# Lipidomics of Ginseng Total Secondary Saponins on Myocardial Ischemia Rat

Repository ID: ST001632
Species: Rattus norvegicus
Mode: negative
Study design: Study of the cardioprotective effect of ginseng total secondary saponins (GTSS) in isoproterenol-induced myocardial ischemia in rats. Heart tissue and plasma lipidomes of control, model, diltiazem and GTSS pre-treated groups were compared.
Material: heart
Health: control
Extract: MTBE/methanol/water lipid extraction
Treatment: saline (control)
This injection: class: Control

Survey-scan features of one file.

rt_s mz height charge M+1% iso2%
742 747.245 4.6e3 2 147 -
742 747.224 4.3e3 2 137 -
742 747.150 4.2e3 - - -
742 747.819 4.2e3 2 85 -
742 748.658 4.1e3 - - -
742 747.898 4.0e3 3 86 -
742 748.696 3.9e3 - - -
742 747.093 3.9e3 - - -
742 748.081 3.4e3 3 159 -
742 749.351 2.8e3 - - -
742 747.073 2.7e3 - - -
742 747.046 2.7e3 - - -
743 747.730 6.7e3 2 51 -
743 747.179 5.0e3 1 51 -
743 747.805 4.8e3 2 74 -
743 747.163 4.8e3 - - -
743 748.638 4.7e3 - - -
743 747.237 4.5e3 2 140 -
743 747.886 4.3e3 3 77 -
743 747.832 4.3e3 1 64 -
743 747.919 4.2e3 3 75 -
743 747.204 4.2e3 - - -
743 747.905 4.0e3 3 86 -
743 748.124 3.6e3 3 191 -
743 747.010 3.3e3 - - -
743 748.381 3.3e3 - - -
743 747.085 3.2e3 - - -
743 746.697 2.9e3 3 114 -
743 746.961 2.7e3 3 200 -
743 746.989 2.7e3 - - -
744 801.508 1.0e4 - - -
744 768.554 6.8e3 - - -
744 747.305 5.5e3 3 184 -
744 797.532 5.3e3 - - -
744 773.513 4.8e3 - - -
744 747.103 4.4e3 - - -
744 748.738 3.7e3 - - -
744 746.877 2.3e3 3 181 -
744 828.279 2.0e3 3 218 -
745 761.580 8.4e3 - - -
745 414.293 4.5e3 - - -
745 831.478 3.5e3 - - -
746 792.539 5.0e3 - - -
748 420.287 5.6e3 - - -
748 848.484 1.8e3 - - -
749 899.564 5.5e3 - - -
749 837.589 3.1e3 - - -
750 878.924 1.9e3 - - -
751 868.562 7.1e3 - - -
751 879.100 2.4e3 - - -
751 879.413 2.2e3 - - -
751 879.363 2.2e3 - - -
751 878.955 1.6e3 - - -
752 766.540 1.0e4 - - -
752 866.591 1.0e4 1 50 -
752 713.473 9.1e3 - - -
752 923.505 5.2e3 1 32 -
752 842.514 3.2e3 - - -
752 408.287 3.1e3 - - -
752 878.331 2.7e3 - - -
753 778.536 1.1e4 1 62 -
753 850.560 9.1e3 - - -
753 842.592 7.1e3 - - -
753 761.533 5.3e3 1 62 -
753 913.581 4.9e3 - - -
753 715.470 2.9e3 - - -
753 740.605 1.7e3 - - -
754 862.560 8.3e3 1 85 -
754 750.544 5.9e3 - - -
756 402.292 1.0e4 - - -
756 805.548 5.6e3 - - -
756 791.572 5.3e3 - - -
756 744.554 4.8e3 - - -
756 791.661 2.7e3 - - -
756 791.630 2.2e3 - - -
758 855.143 3.6e3 3 178 -
758 805.622 2.8e3 - - -
758 791.706 2.5e3 - - -
759 871.582 6.6e3 1 38 -
759 855.474 6.6e3 - - -
759 855.448 5.2e3 - - -
759 932.602 5.0e3 - - -
759 854.883 4.9e3 2 77 -
759 854.338 4.6e3 2 113 -
759 854.295 4.3e3 2 156 -
759 854.999 4.1e3 3 107 -
759 854.266 4.0e3 1 64 -
759 854.900 4.0e3 2 113 -
759 854.249 3.9e3 1 86 -
759 854.962 3.9e3 3 113 -
759 855.806 3.1e3 - - -
759 855.229 3.0e3 - - -
759 854.197 3.0e3 - - -
759 855.335 2.9e3 3 246 -
759 854.209 2.8e3 - - -
759 791.480 2.6e3 - - -
759 854.051 2.4e3 3 222 -
759 805.654 2.4e3 - - -
760 844.561 9.3e3 1 65 -
760 854.822 7.3e3 2 70 -
760 816.554 6.5e3 - - -
760 854.874 5.8e3 2 65 -
760 854.892 5.8e3 2 64 -
760 854.910 5.8e3 2 95 -
760 854.858 5.6e3 2 75 -
760 854.866 5.4e3 2 70 -
760 854.954 5.1e3 3 86 -
760 854.971 4.8e3 3 89 -
760 854.927 4.8e3 3 91 -
760 854.918 4.7e3 3 91 -
760 854.937 4.5e3 3 96 -
760 855.017 4.4e3 3 96 -
760 855.167 4.3e3 3 214 -
760 854.285 4.1e3 2 161 -
760 854.980 3.9e3 3 130 -
760 855.370 3.8e3 3 125 -
760 855.078 3.8e3 3 131 -
760 854.990 3.5e3 3 145 -
760 855.934 3.4e3 - - -
760 853.987 3.1e3 3 162 -
760 854.155 3.0e3 - - -
760 854.274 3.0e3 1 85 -
760 855.862 3.0e3 - - -
760 855.061 2.9e3 3 155 -
760 854.123 2.9e3 - - -
760 856.421 2.4e3 - - -
760 853.833 2.1e3 - - -
761 854.319 5.6e3 2 95 -
761 854.302 4.7e3 2 112 -
761 856.065 2.6e3 - - -
762 728.523 9.0e3 - - -
762 924.585 4.1e3 - - -
763 832.554 6.2e3 - - -
763 829.988 2.9e3 - - -
764 848.564 6.3e3 - - -
764 830.312 5.2e3 2 81 -
765 778.539 3.3e3 - - -
766 792.575 9.5e3 1 38 -
766 767.498 6.4e3 - - -
767 716.546 9.4e3 - - -
767 716.756 4.0e3 - - -
767 767.604 3.2e3 - - -
768 789.612 9.5e3 - - -
768 766.826 4.6e3 - - -
768 766.811 3.7e3 - - -
768 766.274 3.3e3 2 129 -
768 767.408 3.1e3 - - -
768 766.805 2.6e3 - - -
768 716.243 2.5e3 - - -
768 767.368 2.2e3 - - -
769 858.587 1.0e4 - - -
769 716.270 2.6e3 - - -
769 766.190 2.0e3 - - -
770 717.553 5.8e3 - - -
770 814.558 5.7e3 - - -
770 716.769 4.1e3 - - -
770 716.744 3.5e3 2 79 -
770 716.943 3.2e3 2 126 -
770 716.263 2.8e3 - - -
770 716.806 2.5e3 - - -
770 716.860 2.4e3 - - -
771 776.560 5.6e3 - - -
771 716.794 3.7e3 - - -
771 717.336 2.9e3 - - -
771 716.231 2.8e3 - - -
771 768.575 2.5e3 - - -
772 764.580 9.5e3 1 48 -
773 753.562 5.5e3 - - -
773 826.499 5.4e3 - - -
774 800.483 1.0e4 - - -
774 802.559 1.0e4 - - -
776 403.295 1.0e4 - - -
777 908.637 1.1e4 1 39 -
777 772.584 1.1e4 1 68 -
777 916.673 8.9e3 - - -
777 832.809 3.3e3 - - -
777 832.335 3.2e3 2 111 -
777 832.109 2.0e3 - - -
778 968.581 7.1e3 - - -
778 833.651 5.1e3 - - -
778 832.268 2.4e3 - - -
779 849.595 9.1e3 - - -
779 743.606 6.9e3 1 55 -
779 852.575 5.2e3 - - -
779 832.356 3.1e3 - - -
779 804.701 1.6e3 - - -
780 806.568 9.9e3 1 32 -
780 926.609 7.5e3 - - -
780 793.598 5.8e3 - - -
780 820.618 4.6e3 - - -
781 414.821 9.2e3 - - -
781 830.626 3.6e3 - - -
781 803.573 3.5e3 - - -
782 816.573 1.1e4 - - -
782 681.510 9.4e3 - - -
782 884.638 9.0e3 - - -
782 866.590 6.0e3 - - -
783 627.530 7.8e3 - - -
784 842.589 1.1e4 - - -
784 828.514 9.9e3 - - -
784 590.551 9.8e3 - - -
784 1185.636 5.6e3 1 89 -
784 768.542 5.4e3 - - -
784 878.590 4.3e3 - - -
785 880.528 1.0e4 1 33 -
785 653.545 6.7e3 - - -
785 922.578 5.9e3 - - -
785 778.557 4.9e3 - - -
785 821.607 4.8e3 - - -
786 802.559 9.6e3 - - -
786 808.584 9.3e3 - - -
786 838.556 8.8e3 1 60 -
786 805.644 7.0e3 - - -
786 818.595 1.9e3 - - -
787 797.589 6.6e3 - - -
787 885.548 5.2e3 - - -
787 914.608 4.9e3 - - -
787 875.685 4.0e3 - - -
788 872.638 4.2e3 - - -
789 688.587 1.1e4 - - -
789 662.571 1.0e4 - - -
789 408.821 8.6e3 - - -
789 689.590 7.9e3 - - -
789 807.613 4.8e3 - - -
789 757.622 3.5e3 - - -
789 843.626 2.9e3 - - -
789 872.561 1.6e3 - - -
790 718.528 8.1e3 - - -
790 953.617 7.0e3 - - -
790 869.674 6.1e3 - - -
790 713.533 2.2e3 - - -
791 906.633 9.1e3 - - -
791 421.829 7.8e3 - - -
791 858.524 4.9e3 - - -
791 880.605 4.0e3 - - -
791 733.507 2.3e3 - - -
792 828.576 4.0e3 - - -
792 850.558 3.9e3 - - -
792 690.505 2.0e3 - - -
793 762.506 8.2e3 - - -
793 815.504 6.3e3 - - -
793 706.524 5.7e3 - - -
793 809.588 4.9e3 - - -
793 852.496 4.8e3 - - -
793 715.550 4.2e3 - - -
793 741.525 3.5e3 - - -
793 886.551 2.9e3 - - -
793 902.510 2.5e3 - - -
794 604.566 1.1e4 - - -
794 785.513 6.8e3 - - -
794 682.505 6.5e3 - - -
794 640.544 5.0e3 - - -
794 923.504 4.2e3 - - -
794 885.463 3.6e3 - - -
794 740.522 3.0e3 - - -
794 864.572 2.9e3 - - -
795 680.583 8.7e3 - - -
795 928.624 6.5e3 - - -
795 970.720 4.4e3 - - -
795 873.668 4.1e3 - - -
795 1159.715 2.2e3 - - -
796 910.652 9.0e3 - - -
796 936.668 8.8e3 1 75 -
796 1084.714 7.9e3 1 95 -
796 1189.755 7.6e3 - - -
796 738.506 4.8e3 - - -
797 629.490 1.0e4 - - -
797 829.556 3.6e3 - - -
798 847.644 1.0e4 - - -
798 994.653 9.5e3 - - -
798 833.642 6.3e3 - - -
798 832.587 4.2e3 - - -
798 832.687 3.1e3 - - -
798 593.371 1.9e3 - - -
798 683.568 1.6e3 - - -
799 415.834 9.7e3 - - -
799 983.607 7.3e3 - - -
799 449.823 7.1e3 - - -
799 889.617 7.0e3 - - -
799 870.668 6.6e3 - - -
799 1035.621 6.4e3 - - -
799 797.653 5.7e3 - - -
799 858.645 4.3e3 - - -
800 870.622 8.5e3 - - -
800 874.665 6.9e3 - - -
800 912.669 5.9e3 - - -
800 916.639 4.8e3 - - -
800 831.457 2.5e3 3 108 -
800 831.882 1.4e3 - - -
801 883.689 8.1e3 - - -
801 1009.624 4.1e3 - - -
801 1188.709 3.2e3 - - -
801 899.572 2.5e3 - - -
801 857.591 2.4e3 1 77 -
801 857.199 2.0e3 2 145 -
802 861.670 5.4e3 - - -
802 860.615 4.2e3 - - -
802 890.588 4.1e3 - - -
802 840.573 3.2e3 - - -
802 852.497 2.1e3 - - -
803 854.673 3.3e3 - - -
803 878.591 2.0e3 - - -
804 707.593 1.0e4 1 44 -
804 743.606 7.1e3 - - -
804 769.622 5.5e3 - - -
804 665.563 2.6e3 - - -
804 768.544 2.0e3 - - -
804 915.638 1.8e3 - - -
805 1072.713 1.1e4 1 50 -
805 958.720 6.9e3 1 66 -
805 825.620 5.5e3 - - -
805 694.598 5.5e3 - - -
805 1036.752 5.2e3 - - -
805 758.590 4.3e3 - - -
805 690.583 4.2e3 1 57 -
805 716.599 2.8e3 - - -
805 994.695 2.7e3 - - -
805 664.626 1.5e3 - - -
806 803.564 2.5e3 - - -
807 833.678 5.5e3 - - -
807 820.643 2.4e3 - - -
807 851.561 1.6e3 - - -
808 877.701 6.4e3 - - -
808 735.558 5.0e3 1 64 -
808 939.642 4.2e3 1 67 -
808 875.596 3.9e3 - - -
809 862.665 1.1e4 1 44 -
809 1049.637 9.1e3 1 56 -
809 749.587 8.9e3 1 42 -
809 997.623 8.5e3 1 64 -
809 903.633 7.6e3 1 56 -
809 785.654 7.0e3 1 31 -
809 422.842 6.7e3 2 41 -
809 939.678 5.2e3 1 75 -
809 884.685 5.0e3 - - -
809 456.831 4.7e3 2 51 -
809 930.656 4.3e3 - - -
809 1065.612 3.7e3 - - -
809 762.514 3.5e3 - - -
809 901.671 3.0e3 - - -
809 846.706 2.1e3 - - -
809 923.504 2.1e3 - - -
809 846.595 1.8e3 - - -
809 723.560 1.2e3 - - -
809 845.408 1.1e3 - - -
809 845.345 1.0e3 2 163 -
809 849.468 8.6e2 - - -
809 741.524 8.5e2 - - -
810 858.622 7.6e3 - - -
810 710.629 6.4e3 1 23 -
810 971.620 3.4e3 - - -
810 714.509 1.8e3 - - -
811 606.583 1.0e4 1 38 -
811 874.632 9.7e3 1 39 -
811 836.617 6.9e3 1 50 -
811 691.598 6.7e3 1 50 -
811 684.614 4.7e3 - - -
811 642.559 4.1e3 - - -
811 636.593 3.2e3 - - -
811 965.686 3.0e3 - - -
813 669.578 9.0e3 - - -
813 682.598 6.6e3 - - -
813 875.685 6.6e3 - - -
813 720.575 4.0e3 - - -
813 684.546 3.8e3 - - -
813 779.599 3.6e3 - - -
813 990.564 1.3e3 - - -
814 888.669 6.8e3 1 61 -
814 862.652 5.5e3 1 66 -
814 704.599 5.4e3 1 57 -
814 842.671 5.0e3 - - -
814 670.572 4.6e3 - - -
814 662.608 3.1e3 - - -
814 786.601 2.8e3 - - -
814 686.589 2.4e3 - - -
814 810.526 1.8e3 - - -
815 972.735 1.0e4 1 54 -
815 710.561 9.7e3 - - -
815 757.622 8.3e3 - - -
815 938.685 6.8e3 1 57 -
815 1154.715 5.3e3 - - -
815 1008.711 5.0e3 - - -
815 1044.756 3.8e3 1 56 -
815 742.499 3.5e3 - - -
815 722.630 3.2e3 1 47 -
815 966.660 3.1e3 - - -
815 509.370 3.0e3 - - -
815 815.504 2.8e3 - - -
815 902.513 1.1e3 - - -
816 737.573 5.3e3 - - -
816 829.557 5.2e3 1 31 -
816 1000.737 4.2e3 - - -
816 812.617 3.6e3 - - -
816 736.479 2.2e3 - - -
816 790.581 2.0e3 - - -
816 828.579 1.9e3 1 50 -
816 713.440 1.2e3 - - -
817 838.593 4.9e3 - - -
817 950.674 4.9e3 - - -
817 1190.769 4.7e3 - - -
